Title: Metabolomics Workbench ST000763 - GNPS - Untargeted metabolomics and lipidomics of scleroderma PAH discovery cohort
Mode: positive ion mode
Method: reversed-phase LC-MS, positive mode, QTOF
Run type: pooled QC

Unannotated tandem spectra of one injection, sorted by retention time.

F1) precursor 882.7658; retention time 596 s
865.706 (100)
864.814 (14)
847.697 (11)
623.506 (9)
601.520 (11)
599.501 (8)
597.487 (23)
589.519 (11)
587.504 (34)
585.487 (27)
583.472 (8)
561.487 (29)
198.084 (21)
197.081 (54)

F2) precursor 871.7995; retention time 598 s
854.727 (100)
836.719 (18)
602.521 (13)
600.504 (57)
599.502 (31)
598.489 (73)
597.486 (46)
576.504 (73)
575.501 (52)
574.488 (83)
573.485 (61)
572.474 (28)
571.471 (15)
261.221 (10)

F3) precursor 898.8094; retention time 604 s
881.747 (100)
627.523 (15)
625.508 (24)
624.505 (16)
603.523 (64)
602.521 (47)
601.510 (65)
600.505 (44)
599.495 (56)
598.489 (42)
597.485 (12)
577.508 (49)
576.505 (48)
575.498 (24)

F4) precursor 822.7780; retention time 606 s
605.541 (19)
577.509 (94)
576.507 (68)
575.502 (18)
551.492 (25)
550.490 (23)
549.479 (100)
548.475 (75)
547.470 (26)
525.478 (83)
524.475 (86)
523.468 (57)
522.460 (31)
521.452 (17)

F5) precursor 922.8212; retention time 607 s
905.757 (84)
887.747 (7)
651.533 (8)
649.517 (65)
625.517 (81)
623.502 (44)
601.517 (100)
599.502 (15)
575.502 (64)
339.290 (10)
337.274 (11)
313.256 (15)
287.237 (9)
269.227 (7)

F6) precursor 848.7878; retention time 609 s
831.733 (28)
603.524 (28)
602.518 (19)
577.509 (54)
576.505 (23)
575.493 (100)
574.490 (72)
573.486 (21)
553.510 (23)
552.506 (22)
551.494 (64)
550.490 (55)
549.481 (45)
548.473 (27)

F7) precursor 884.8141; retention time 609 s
867.734 (53)
866.826 (100)
625.516 (15)
611.501 (19)
599.501 (25)
597.488 (23)
589.517 (49)
587.503 (33)
586.590 (11)
585.487 (24)
575.501 (27)
563.500 (72)
561.492 (10)
264.270 (9)

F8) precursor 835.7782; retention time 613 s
590.519 (16)
578.520 (37)
577.517 (18)
576.506 (91)
575.502 (40)
564.506 (27)
562.490 (100)
561.486 (46)
550.490 (17)
548.475 (13)
538.490 (93)
537.486 (43)
536.475 (32)
535.470 (19)

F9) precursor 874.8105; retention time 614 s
857.748 (73)
839.739 (15)
603.524 (21)
602.519 (16)
601.510 (100)
600.506 (73)
599.501 (19)
579.524 (90)
578.521 (89)
577.512 (95)
576.506 (53)
575.497 (77)
574.489 (49)
573.486 (16)

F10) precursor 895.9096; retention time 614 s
860.697 (51)
830.650 (35)
827.708 (22)
808.586 (26)
600.499 (23)
598.590 (51)
598.504 (36)
580.525 (35)
579.520 (54)
578.527 (23)
577.519 (19)
116.144 (98)
89.118 (27)
88.114 (100)

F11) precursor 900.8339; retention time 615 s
883.763 (100)
865.753 (14)
627.526 (34)
626.521 (24)
605.539 (52)
604.537 (49)
603.526 (86)
602.521 (65)
601.511 (93)
600.506 (68)
599.499 (31)
577.510 (25)
576.505 (23)
575.501 (11)

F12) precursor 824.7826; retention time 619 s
607.558 (9)
606.550 (5)
579.523 (48)
578.522 (36)
577.517 (9)
553.507 (29)
552.505 (25)
551.494 (100)
550.490 (80)
549.483 (25)
525.478 (56)
524.476 (55)
523.470 (23)
522.460 (6)

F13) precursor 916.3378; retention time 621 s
916.336 (100)
614.895 (3)
613.890 (30)
612.885 (71)
611.878 (75)
610.872 (8)

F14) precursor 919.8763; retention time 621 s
615.897 (23)
614.894 (100)
613.889 (36)
612.885 (3)
88.114 (3)

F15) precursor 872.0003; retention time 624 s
854.814 (41)
854.735 (100)
836.727 (21)
600.511 (18)
598.500 (17)
589.588 (20)
577.497 (19)
576.497 (30)
575.501 (32)
574.583 (25)
574.482 (56)
573.485 (34)
572.577 (72)
184.075 (26)

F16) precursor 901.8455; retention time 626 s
884.773 (79)
866.765 (14)
628.536 (48)
627.532 (20)
606.551 (28)
605.549 (15)
604.535 (90)
603.532 (63)
602.519 (100)
601.516 (68)
600.505 (60)
599.501 (35)
578.521 (41)
577.517 (25)

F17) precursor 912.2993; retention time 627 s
905.747 (23)
895.764 (16)
894.865 (52)
625.516 (23)
612.886 (15)
611.883 (26)
610.881 (23)
609.867 (33)
608.858 (33)
607.855 (28)
591.535 (100)
589.512 (12)
339.284 (13)
287.239 (12)

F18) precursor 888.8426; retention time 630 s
871.772 (16)
853.761 (2)
617.548 (3)
615.532 (21)
603.532 (24)
601.517 (86)
591.533 (86)
589.517 (100)
587.502 (8)
577.518 (7)
575.501 (14)
339.289 (2)
263.236 (3)

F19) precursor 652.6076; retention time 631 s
369.352 (100)
175.144 (10)
161.134 (5)
147.110 (3)

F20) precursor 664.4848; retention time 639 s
629.543 (6)
629.520 (4)
608.393 (25)
552.319 (15)
496.261 (9)
495.257 (16)
440.215 (2)
377.248 (6)
369.353 (100)
367.350 (4)
215.187 (5)
205.194 (4)
161.140 (8)
135.117 (3)

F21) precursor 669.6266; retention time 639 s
669.627 (66)
372.361 (46)
371.358 (100)
370.355 (83)
369.351 (25)
244.215 (2)
162.135 (2)
161.132 (2)
148.121 (2)
147.117 (2)

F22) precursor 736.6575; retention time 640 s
736.664 (100)
719.580 (1)
718.585 (1)
703.555 (1)
701.571 (7)
683.557 (2)
449.293 (1)
431.277 (2)
334.173 (1)
179.000 (1)
88.114 (13)
88.077 (27)

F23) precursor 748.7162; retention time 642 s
746.315 (2)
380.224 (4)
379.218 (4)
370.356 (11)
369.349 (9)
320.205 (3)
319.195 (5)
100.113 (100)
83.086 (5)
55.058 (3)

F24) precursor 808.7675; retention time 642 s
791.745 (19)
791.716 (16)
791.665 (10)
749.507 (21)
748.565 (100)
625.510 (11)
537.524 (31)
535.511 (71)
509.496 (18)
507.479 (8)
370.352 (15)
369.350 (16)
319.199 (14)
184.072 (55)

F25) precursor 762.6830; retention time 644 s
762.676 (100)
745.750 (7)
663.439 (5)
534.488 (6)
369.353 (3)
334.161 (5)
185.066 (3)
184.072 (56)
124.994 (3)
100.112 (4)
88.115 (9)
88.078 (22)

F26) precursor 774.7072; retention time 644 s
774.711 (100)
390.278 (1)
370.359 (1)
346.233 (1)
346.215 (3)
345.209 (8)
185.074 (2)
184.074 (4)
100.113 (20)
83.088 (1)
55.054 (1)

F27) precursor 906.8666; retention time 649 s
889.814 (6)
633.578 (46)
632.566 (7)
609.570 (18)
608.567 (15)
607.558 (100)
606.551 (58)
605.542 (74)
604.536 (50)
603.532 (15)
579.523 (4)
578.522 (4)
577.517 (52)
576.504 (4)

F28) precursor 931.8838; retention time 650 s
914.821 (26)
658.580 (11)
634.583 (70)
633.576 (34)
632.567 (100)
631.563 (50)
630.551 (43)
629.549 (20)
606.549 (22)
605.548 (11)
604.535 (33)
603.531 (19)
602.519 (56)
601.516 (28)

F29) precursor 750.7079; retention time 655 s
750.708 (100)
733.782 (1)
733.739 (4)
715.579 (2)
382.228 (1)
370.353 (7)
369.374 (1)
369.353 (9)
361.279 (2)
321.207 (2)
161.130 (1)
100.113 (52)
88.113 (12)
83.087 (2)

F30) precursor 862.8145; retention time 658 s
862.808 (100)
845.793 (11)
645.610 (2)
619.603 (2)
617.583 (2)
605.547 (3)
603.533 (6)
591.568 (7)
589.552 (56)
577.516 (9)
575.501 (11)
565.554 (40)
563.535 (32)
561.526 (6)
